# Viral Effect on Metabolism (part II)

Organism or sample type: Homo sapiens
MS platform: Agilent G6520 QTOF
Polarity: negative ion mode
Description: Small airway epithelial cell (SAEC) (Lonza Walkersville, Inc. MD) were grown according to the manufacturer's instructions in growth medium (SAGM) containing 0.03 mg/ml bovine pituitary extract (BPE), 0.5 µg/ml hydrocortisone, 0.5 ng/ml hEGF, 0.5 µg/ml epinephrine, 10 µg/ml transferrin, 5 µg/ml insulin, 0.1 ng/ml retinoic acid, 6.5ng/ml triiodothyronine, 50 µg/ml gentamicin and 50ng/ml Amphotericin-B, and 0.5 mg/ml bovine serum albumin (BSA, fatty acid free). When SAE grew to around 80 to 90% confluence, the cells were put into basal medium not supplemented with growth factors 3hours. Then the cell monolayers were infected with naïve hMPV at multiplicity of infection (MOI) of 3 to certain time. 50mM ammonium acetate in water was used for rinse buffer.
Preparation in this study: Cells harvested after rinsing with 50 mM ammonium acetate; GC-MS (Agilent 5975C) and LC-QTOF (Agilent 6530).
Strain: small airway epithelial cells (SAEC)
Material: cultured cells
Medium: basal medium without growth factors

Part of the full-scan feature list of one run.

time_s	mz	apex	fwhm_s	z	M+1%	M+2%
282	135.971	2.1e3	27	-	-	-
282	407.278	1.6e3	42	-	-	-
282	462.274	1.1e3	15	-	-	-
283	443.087	1.6e3	10	-	-	-
283	430.977	1.4e3	14	-	-	-
284	210.922	1.3e3	40	-	-	-
285	448.262	2.3e3	215	-	-	-
285	475.294	1.3e3	34	-	-	-
285	137.029	1.2e3	22	-	-	-
285	473.279	1.1e3	19	-	-	-
286	291.103	2.4e3	60	-	-	-
286	215.037	2.0e3	113	-	-	-
287	272.086	1.3e3	81	-	-	-
287	185.150	1.3e3	10	-	-	-
288	369.102	1.5e3	75	-	-	-
288	366.053	1.2e3	66	-	-	-
290	344.998	1.7e3	20	-	-	-
291	352.090	1.5e3	37	-	-	-
291	277.054	1.4e3	33	-	-	-
292	289.118	1.6e3	36	-	-	-
292	377.193	1.4e3	10	-	-	-
292	347.085	1.3e3	16	-	-	-
293	195.050	1.4e3	11	-	-	-
296	365.255	1.5e3	22	-	-	-
296	459.307	1.4e3	7	-	-	-
297	407.277	1.7e3	100	-	-	-
297	372.109	1.4e3	6	-	-	-
297	212.071	1.3e3	55	-	-	-
298	334.144	2.1e3	174	-	-	-
298	347.089	1.3e3	20	-	-	-
300	291.101	2.5e3	13	-	-	-
300	430.975	1.7e3	125	-	-	-
300	117.000	1.4e3	54	-	-	-
300	437.116	1.2e3	14	-	-	-
300	391.237	1.2e3	26	-	-	-
301	409.203	1.2e3	24	-	-	-
301	309.083	1.2e3	9	-	-	-
302	344.993	1.5e3	31	-	-	-
303	257.046	2.0e3	18	-	-	-
303	255.028	2.0e3	19	-	-	-
303	480.971	1.5e3	113	-	-	-
305	213.186	2.1e3	22	-	-	-
305	145.033	1.4e3	59	-	-	-
305	289.116	1.4e3	27	-	-	-
305	475.296	1.3e3	50	-	-	-
305	255.377	1.2e3	8	-	-	-
306	316.064	1.4e3	25	-	-	-
306	372.116	1.2e3	73	-	-	-
307	311.169	2.5e3	19	-	-	-
307	176.984	1.7e3	47	-	-	-
307	210.919	1.7e3	40	-	-	-
307	390.251	1.2e3	7	-	-	-
308	434.281	1.4e3	12	-	-	-
309	285.261	1.5e3	46	-	-	-
309	463.278	1.3e3	9	-	-	-
309	391.084	1.2e3	30	-	-	-
310	276.048	1.6e3	35	-	-	-
311	365.251	1.7e3	4	-	-	-
312	414.253	2.5e3	205	-	-	-
312	307.015	2.2e3	61	-	-	-
312	195.046	1.6e3	32	-	-	-
312	156.952	1.5e3	9	-	-	-
312	165.026	1.2e3	4	-	-	-
312	474.269	1.2e3	9	-	-	-
313	432.262	2.3e3	106	-	-	-
313	171.103	1.4e3	25	-	-	-
313	275.221	1.3e3	46	-	-	-
314	341.028	2.2e3	199	-	-	-
314	234.049	1.7e3	138	-	-	-
314	423.096	1.4e3	61	-	-	-
314	250.979	1.2e3	9	-	-	-
315	339.196	2.2e3	80	-	-	-
315	882.996	2.0e3	6	-	-	-
315	279.232	1.7e3	18	-	-	-
315	336.326	1.6e3	5	-	-	-
315	137.027	1.6e3	10	-	-	-
315	285.259	1.6e3	77	-	-	-
315	244.986	1.4e3	68	-	-	-
315	867.004	1.4e3	11	-	-	-
315	254.220	1.3e3	127	-	-	-
315	391.229	1.3e3	9	-	-	-
315	283.416	1.2e3	23	-	-	-
316	257.048	1.9e3	33	-	-	-
316	250.038	1.5e3	68	-	-	-
316	176.985	1.5e3	11	-	-	-
316	316.062	1.3e3	11	-	-	-
316	609.363	1.2e3	8	-	-	-
317	304.235	1.9e3	14	-	-	-
317	251.130	1.3e3	15	-	-	-
317	390.242	1.2e3	32	-	-	-
317	304.169	1.2e3	35	-	-	-
318	352.092	1.5e3	72	-	-	-
318	351.224	1.3e3	9	-	-	-
318	462.276	1.3e3	33	-	-	-
318	317.087	1.2e3	12	-	-	-
320	443.087	1.5e3	43	-	-	-
321	258.921	1.2e3	42	-	-	-
321	317.094	1.1e3	22	-	-	-
322	407.274	1.6e3	6	-	-	-
322	265.028	1.4e3	39	-	-	-
322	309.082	1.4e3	36	-	-	-
323	447.272	2.1e3	178	-	-	-
323	269.045	1.3e3	17	-	-	-
325	254.076	1.7e3	12	-	-	-
325	261.125	1.5e3	118	-	-	-
325	473.285	1.2e3	15	-	-	-
326	423.094	1.3e3	11	-	-	-
327	388.134	2.0e3	28	-	-	-
327	361.191	1.5e3	35	-	-	-
328	174.957	2.1e3	76	-	-	-
328	365.254	1.6e3	22	-	-	-
329	185.154	2.0e3	34	-	-	-
329	459.303	1.3e3	23	-	-	-
330	461.290	1.7e3	71	-	-	-
330	119.976	1.5e3	16	-	-	-
330	463.287	1.2e3	39	-	-	-
330	446.267	1.2e3	37	-	-	-
331	237.111	2.3e3	6	-	-	-
332	581.367	2.5e3	269	-	-	-
332	132.998	2.4e3	215	-	-	-
332	176.983	1.4e3	64	-	-	-
333	327.013	1.9e3	6	-	-	-
333	383.119	1.5e3	8	-	-	-
334	287.100	2.3e3	60	-	-	-
334	361.196	1.3e3	9	-	-	-
335	344.998	1.5e3	10	-	-	-
335	257.238	1.3e3	98	-	-	-
335	434.282	1.2e3	16	-	-	-
336	210.918	1.6e3	38	-	-	-
336	474.268	1.2e3	37	-	-	-
336	235.001	1.2e3	15	-	-	-
336	455.122	1.2e3	40	-	-	-
336	423.092	1.2e3	8	-	-	-
336	564.341	1.2e3	90	-	-	-
337	318.148	1.9e3	238	-	-	-
337	352.853	1.1e3	8	-	-	-
338	254.073	1.6e3	8	-	-	-
338	434.276	1.3e3	7	-	-	-
338	165.027	1.2e3	7	-	-	-
339	233.002	2.2e3	4	-	-	-
339	263.100	2.0e3	20	-	-	-
340	195.047	1.6e3	27	-	-	-
340	443.089	1.6e3	97	-	-	-
341	254.023	1.8e3	76	-	-	-
341	194.986	1.6e3	66	-	-	-
341	441.110	1.3e3	19	-	-	-
342	234.051	1.7e3	7	-	-	-
342	361.187	1.5e3	11	-	-	-
343	474.277	1.3e3	17	-	-	-
343	138.940	1.3e3	58	-	-	-
344	388.135	2.0e3	16	-	-	-
344	165.023	1.8e3	43	-	-	-
345	254.077	1.7e3	21	-	-	-
345	444.975	1.5e3	18	-	-	-
345	459.297	1.2e3	23	-	-	-
345	449.276	1.2e3	15	-	-	-
345	391.234	1.2e3	13	-	-	-
346	327.015	2.5e3	25	-	-	-
346	183.008	1.8e3	81	-	-	-
346	475.291	1.2e3	31	-	-	-
347	315.252	2.1e3	57	-	-	-
347	277.055	1.8e3	26	-	-	-
347	312.988	1.7e3	189	-	-	-
347	304.169	1.5e3	29	-	-	-
347	282.252	1.2e3	11	-	-	-
348	377.187	1.5e3	13	-	-	-
348	434.283	1.2e3	7	-	-	-
349	157.032	1.3e3	99	-	-	-
349	347.085	1.3e3	35	-	-	-
350	388.132	1.8e3	38	-	-	-
350	361.192	1.5e3	9	-	-	-
350	212.072	1.4e3	74	-	-	-
350	295.177	1.3e3	15	-	-	-
350	117.000	1.2e3	63	-	-	-
350	272.087	1.2e3	34	-	-	-
351	257.047	1.8e3	30	-	-	-
351	138.020	1.8e3	20	-	-	-
352	269.245	2.5e3	17	-	-	-
352	276.050	1.9e3	82	-	-	-
352	263.103	1.8e3	25	-	-	-
353	383.125	1.7e3	7	-	-	-
353	316.063	1.6e3	60	-	-	-
354	254.074	1.5e3	15	-	-	-
354	178.047	1.3e3	19	-	-	-
356	423.105	1.2e3	5	-	-	-
356	244.987	1.2e3	33	-	-	-
356	210.073	1.1e3	74	-	-	-
357	233.002	2.3e3	16	-	-	-
357	267.090	1.3e3	58	-	-	-
358	383.121	1.7e3	45	-	-	-
358	112.986	1.2e3	60	-	-	-
359	341.029	2.2e3	25	-	-	-
360	257.044	1.7e3	20	-	-	-
360	275.216	1.2e3	9	-	-	-
361	277.055	1.5e3	33	-	-	-
361	361.190	1.4e3	55	-	-	-
361	434.276	1.2e3	28	-	-	-
361	984.997	1.2e3	81	-	-	-
362	273.019	1.2e3	41	-	-	-
362	474.274	1.2e3	16	-	-	-
363	207.013	1.7e3	16	-	-	-
364	339.196	1.6e3	37	-	-	-
364	265.028	1.6e3	51	-	-	-
364	289.075	1.6e3	42	-	-	-
364	125.010	1.4e3	23	-	-	-
364	423.101	1.2e3	20	-	-	-
364	781.471	1.2e3	207	-	-	-
366	345.000	1.7e3	33	-	-	-
366	94.981	1.5e3	15	-	-	-
367	391.233	1.3e3	37	-	-	-
368	133.000	1.7e3	7	-	-	-
368	423.095	1.3e3	9	-	-	-
369	174.958	2.2e3	49	-	-	-
369	418.249	1.5e3	111	-	-	-
369	126.905	1.2e3	15	-	-	-
370	347.012	1.5e3	108	-	-	-
371	369.102	1.5e3	66	-	-	-
371	250.036	1.4e3	19	-	-	-
371	208.935	1.4e3	72	-	-	-
371	285.264	1.2e3	8	-	-	-
371	156.949	1.2e3	18	-	-	-
372	383.121	1.6e3	50	-	-	-
372	195.045	1.5e3	18	-	-	-
372	287.045	1.4e3	66	-	-	-
372	171.103	1.4e3	26	-	-	-
373	365.258	1.7e3	17	-	-	-
373	254.076	1.5e3	56	-	-	-
374	255.025	2.2e3	33	-	-	-
374	327.018	2.0e3	10	-	-	-
374	155.947	1.7e3	61	-	-	-
375	215.037	2.1e3	116	-	-	-
375	608.380	1.2e3	126	-	-	-
376	397.136	2.4e3	94	-	-	-
376	377.187	1.5e3	16	-	-	-
377	441.115	1.2e3	17	-	-	-
378	196.996	2.4e3	61	-	-	-
378	210.921	1.5e3	25	-	-	-
378	269.045	1.3e3	29	-	-	-
379	257.047	1.7e3	37	-	-	-
379	295.179	1.4e3	23	-	-	-
379	272.086	1.2e3	28	-	-	-
380	416.267	2.5e3	155	-	-	-
380	341.029	2.2e3	21	-	-	-
380	132.997	2.1e3	41	-	-	-
380	275.219	1.3e3	32	-	-	-
381	254.021	1.7e3	52	-	-	-
381	474.269	1.2e3	35	-	-	-
381	255.377	1.2e3	7	-	-	-
382	459.306	1.2e3	21	-	-	-
385	273.019	1.2e3	18	-	-	-
386	210.918	1.6e3	30	-	-	-
386	261.126	1.4e3	16	-	-	-
386	365.254	1.4e3	9	-	-	-
386	446.269	1.3e3	41	-	-	-
386	475.297	1.3e3	33	-	-	-
387	263.105	1.6e3	8	-	-	-
387	434.286	1.3e3	28	-	-	-
388	301.071	2.2e3	15	-	-	-
388	129.092	2.1e3	33	-	-	-
388	344.991	1.3e3	11	-	-	-
389	287.100	2.4e3	48	-	-	-
389	304.169	1.3e3	30	-	-	-
389	343.083	1.2e3	8	-	-	-
390	366.052	2.5e3	16	-	-	-
390	449.283	1.5e3	16	-	-	-
390	352.087	1.5e3	18	-	-	-
390	415.152	1.4e3	17	-	-	-
391	176.985	1.5e3	15	-	-	-
391	473.286	1.2e3	5	-	-	-
393	125.009	1.3e3	22	-	-	-
393	217.076	1.3e3	12	-	-	-
394	582.364	1.3e3	242	-	-	-
395	156.954	1.6e3	7	-	-	-
395	178.046	1.2e3	50	-	-	-
396	194.986	1.6e3	51	-	-	-
396	339.195	1.4e3	12	-	-	-
396	277.060	1.2e3	12	-	-	-
397	132.936	1.4e3	65	-	-	-
398	448.264	2.1e3	23	-	-	-
398	195.044	1.5e3	25	-	-	-
398	261.126	1.3e3	27	-	-	-
398	377.189	1.3e3	20	-	-	-
398	312.990	1.2e3	12	-	-	-
399	475.290	1.2e3	34	-	-	-
400	171.103	1.4e3	20	-	-	-
400	457.103	1.3e3	71	-	-	-
401	121.028	2.3e3	130	-	-	-
401	263.100	1.7e3	21	-	-	-
401	461.285	1.4e3	8	-	-	-
401	272.085	1.2e3	31	-	-	-
401	269.042	1.2e3	25	-	-	-
402	344.997	1.4e3	23	-	-	-
403	255.026	2.3e3	25	-	-	-
403	285.265	1.3e3	12	-	-	-
403	354.854	1.3e3	47	-	-	-
403	352.856	1.3e3	18	-	-	-
404	341.027	1.9e3	18	-	-	-
404	347.012	1.6e3	42	-	-	-
404	407.277	1.5e3	23	-	-	-
404	315.250	1.2e3	15	-	-	-
404	258.923	1.1e3	34	-	-	-
405	345.088	2.5e3	22	-	-	-
405	176.983	1.5e3	12	-	-	-
405	178.985	1.2e3	24	-	-	-
406	235.181	2.1e3	127	-	-	-
406	307.013	2.1e3	9	-	-	-
406	446.265	1.2e3	10	-	-	-
406	441.110	1.1e3	17	-	-	-
407	291.101	2.4e3	9	-	-	-
407	347.091	1.3e3	9	-	-	-
407	480.971	1.3e3	105	-	-	-
408	233.001	2.5e3	41	-	-	-
408	334.143	1.9e3	18	-	-	-
408	289.073	1.6e3	16	-	-	-
408	297.152	1.3e3	60	-	-	-
408	257.237	1.3e3	14	-	-	-
409	213.186	1.2e3	24	-	-	-
409	275.220	1.2e3	22	-	-	-
409	419.242	1.1e3	7	-	-	-
410	327.016	2.0e3	17	-	-	-
410	365.259	1.7e3	5	-	-	-
410	265.032	1.4e3	10	-	-	-
411	337.234	2.3e3	133	-	-	-
411	165.023	1.7e3	57	-	-	-
411	780.028	1.3e3	291	-	-	-
411	156.948	1.2e3	13	-	-	-
415	174.071	2.5e3	5	-	-	-
415	397.148	2.4e3	4	-	-	-
415	414.264	2.2e3	4	-	-	-
415	120.030	1.7e3	4	-	-	-
415	269.258	1.7e3	5	-	-	-
415	394.989	1.7e3	5	-	-	-
415	447.283	1.5e3	4	-	-	-
415	165.033	1.4e3	4	-	-	-
415	407.288	1.4e3	4	-	-	-
415	261.138	1.4e3	4	-	-	-
416	220.077	2.5e3	5	-	-	-
416	607.389	2.3e3	4	-	-	-
416	380.985	2.1e3	4	-	-	-
416	232.937	1.9e3	5	-	-	-
416	235.193	1.8e3	5	-	-	-
416	215.049	1.8e3	5	-	-	-
416	276.061	1.5e3	4	-	-	-
416	345.008	1.3e3	4	-	-	-
416	461.299	1.3e3	4	-	-	-
416	311.180	1.3e3	4	-	-	-
416	423.103	1.3e3	21	-	-	-
417	173.969	2.5e3	5	-	-	-
417	261.069	2.5e3	5	-	-	-
417	133.009	2.0e3	5	-	-	-
417	254.087	1.7e3	5	-	-	-
418	192.082	2.1e3	5	-	-	-
418	121.038	2.0e3	5	-	-	-
418	325.195	1.3e3	5	-	-	-
418	377.199	1.3e3	6	-	-	-
418	434.290	1.2e3	8	-	-	-
421	347.014	2.3e3	17	-	-	-
421	297.155	1.4e3	6	-	-	-
421	112.987	1.3e3	13	-	-	-
421	367.357	1.2e3	104	-	-	-
422	337.233	2.5e3	255	-	-	-
422	255.028	2.4e3	6	-	-	-
422	444.972	1.7e3	235	-	-	-
422	165.024	1.7e3	17	-	-	-
422	213.186	1.4e3	32	-	-	-
422	352.856	1.3e3	168	-	-	-
422	462.279	1.2e3	45	-	-	-
423	174.957	1.9e3	43	-	-	-
423	156.949	1.5e3	11	-	-	-
423	318.150	1.4e3	6	-	-	-
423	135.971	1.2e3	33	-	-	-
425	186.974	1.8e3	60	-	-	-
425	234.048	1.4e3	6	-	-	-
427	459.306	1.3e3	53	-	-	-
427	244.985	1.3e3	9	-	-	-
427	267.231	1.2e3	46	-	-	-
427	419.241	1.2e3	29	-	-	-
427	255.377	1.1e3	34	-	-	-
428	233.001	2.1e3	15	-	-	-
428	397.137	2.1e3	107	-	-	-
428	383.122	1.6e3	19	-	-	-
428	312.988	1.5e3	113	-	-	-
428	352.036	1.4e3	56	-	-	-
428	195.045	1.4e3	32	-	-	-
428	339.197	1.3e3	12	-	-	-
429	254.075	1.7e3	115	-	-	-
429	265.029	1.7e3	41	-	-	-
429	217.072	1.5e3	9	-	-	-
429	178.045	1.5e3	6	-	-	-
429	391.091	1.2e3	12	-	-	-
429	315.254	1.2e3	16	-	-	-
430	186.976	1.5e3	11	-	-	-
430	304.170	1.3e3	11	-	-	-
431	217.076	1.8e3	17	-	-	-
433	347.086	1.5e3	49	-	-	-
433	273.016	1.3e3	10	-	-	-
433	250.035	1.2e3	16	-	-	-
434	248.050	2.5e3	47	-	-	-
434	287.101	2.4e3	27	-	-	-
434	377.192	1.2e3	16	-	-	-
